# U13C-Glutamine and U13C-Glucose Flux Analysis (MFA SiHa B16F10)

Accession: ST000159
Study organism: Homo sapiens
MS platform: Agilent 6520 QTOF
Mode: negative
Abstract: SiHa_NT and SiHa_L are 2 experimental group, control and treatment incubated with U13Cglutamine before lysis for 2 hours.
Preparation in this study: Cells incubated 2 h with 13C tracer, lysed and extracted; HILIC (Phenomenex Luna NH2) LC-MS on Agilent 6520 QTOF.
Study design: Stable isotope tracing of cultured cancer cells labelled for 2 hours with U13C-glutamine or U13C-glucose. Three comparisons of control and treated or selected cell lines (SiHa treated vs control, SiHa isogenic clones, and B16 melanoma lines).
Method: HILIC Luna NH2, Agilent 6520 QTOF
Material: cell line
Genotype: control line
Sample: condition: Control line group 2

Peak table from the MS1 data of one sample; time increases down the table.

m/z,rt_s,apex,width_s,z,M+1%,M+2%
433.294,1148,2.5e3,313,-,-,-
120.038,1148,1.7e3,19,-,-,-
152.931,1149,1.1e3,20,-,-,-
453.018,1149,1.0e3,22,-,-,-
475.302,1151,1.1e3,50,-,-,-
177.036,1152,1.3e3,14,-,-,-
208.070,1152,1.1e3,58,-,-,-
248.869,1154,2.1e3,159,-,-,-
285.049,1159,1.1e3,13,-,-,-
288.912,1159,1.1e3,7,-,-,-
332.858,1160,1.4e3,29,-,-,-
249.021,1161,1.4e3,18,-,-,-
193.045,1161,1.2e3,15,-,-,-
265.151,1161,1.1e3,14,-,-,-
216.920,1161,1.1e3,16,-,-,-
247.046,1162,1.2e3,16,-,-,-
146.033,1164,1.1e3,9,-,-,-
304.059,1165,2.2e3,19,-,-,-
343.048,1165,1.2e3,19,-,-,-
364.030,1165,1.1e3,23,-,-,-
308.837,1166,1.3e3,25,-,-,-
360.022,1166,1.2e3,21,-,-,-
866.355,1166,1.2e3,25,-,-,-
271.881,1167,1.0e3,27,-,-,-
240.052,1168,3.5e3,16,-,-,-
323.072,1168,1.8e3,20,-,-,-
305.061,1168,1.6e3,16,-,-,-
309.083,1168,1.3e3,42,-,-,-
312.896,1168,1.3e3,10,-,-,-
216.051,1168,1.2e3,12,-,-,-
324.075,1169,2.2e3,18,-,-,-
344.047,1169,1.2e3,17,-,-,-
308.080,1170,2.3e3,50,-,-,-
307.074,1170,1.8e3,27,-,-,-
326.081,1170,1.3e3,22,-,-,-
216.053,1170,1.1e3,14,-,-,-
176.924,1171,3.4e3,105,-,-,-
325.076,1171,2.1e3,20,-,-,-
379.999,1171,1.8e3,25,-,-,-
255.233,1172,1.3e3,82,-,-,-
327.085,1172,1.2e3,19,-,-,-
247.050,1172,1.2e3,32,-,-,-
390.252,1173,1.2e3,55,-,-,-
311.899,1173,1.2e3,13,-,-,-
216.917,1173,1.1e3,16,-,-,-
288.908,1176,1.4e3,17,-,-,-
211.914,1176,1.1e3,129,-,-,-
177.039,1177,1.4e3,23,-,-,-
249.019,1178,1.4e3,9,-,-,-
214.913,1180,2.7e3,66,-,-,-
966.991,1180,1.9e3,14,-,-,-
257.927,1182,1.3e3,8,-,-,-
311.902,1182,1.3e3,35,-,-,-
253.020,1184,1.7e3,150,-,-,-
449.290,1185,1.8e3,230,-,-,-
177.035,1185,1.3e3,24,-,-,-
188.939,1185,1.3e3,6,-,-,-
288.910,1185,1.2e3,7,-,-,-
354.854,1185,1.0e3,15,-,-,-
236.866,1186,1.8e3,45,-,-,-
285.044,1186,1.3e3,38,-,-,-
276.879,1186,1.1e3,7,-,-,-
432.265,1187,1.1e3,23,-,-,-
220.887,1188,2.7e3,56,-,-,-
270.930,1188,1.9e3,10,-,-,-
192.950,1191,1.5e3,6,-,-,-
249.019,1191,1.3e3,9,-,-,-
475.303,1191,1.1e3,40,1,47,-
188.935,1192,1.4e3,11,-,-,-
351.860,1194,1.0e3,37,-,-,-
312.891,1197,1.3e3,13,-,-,-
459.302,1197,1.0e3,9,-,-,-
230.859,1199,1.4e3,60,-,-,-
308.838,1200,1.6e3,31,-,-,-
473.287,1200,1.0e3,41,-,-,-
248.971,1203,2.2e3,10,-,-,-
233.047,1203,1.8e3,23,-,-,-
217.100,1203,1.0e3,42,-,-,-
276.880,1203,1.0e3,7,-,-,-
285.047,1204,1.4e3,35,-,-,-
249.024,1204,1.2e3,9,-,-,-
177.039,1204,1.1e3,9,-,-,-
271.101,1207,1.0e3,9,-,-,-
235.111,1208,1.1e3,47,-,-,-
270.929,1209,2.0e3,20,-,-,-
259.920,1209,1.3e3,45,-,-,-
288.911,1209,1.1e3,16,-,-,-
489.282,1209,1.0e3,36,1,47,-
188.905,1210,1.9e3,22,-,-,-
247.050,1210,1.0e3,10,-,-,-
216.919,1213,1.4e3,33,-,-,-
432.266,1214,1.1e3,29,-,-,-
137.936,1215,2.2e3,103,-,-,-
176.925,1217,3.0e3,21,-,-,-
481.977,1219,2.0e3,22,-,-,-
159.892,1219,1.2e3,91,-,-,-
486.989,1220,1.8e3,11,-,-,-
288.912,1220,1.7e3,11,-,-,-
475.295,1220,1.0e3,8,-,-,-
177.897,1221,1.0e3,13,-,-,-
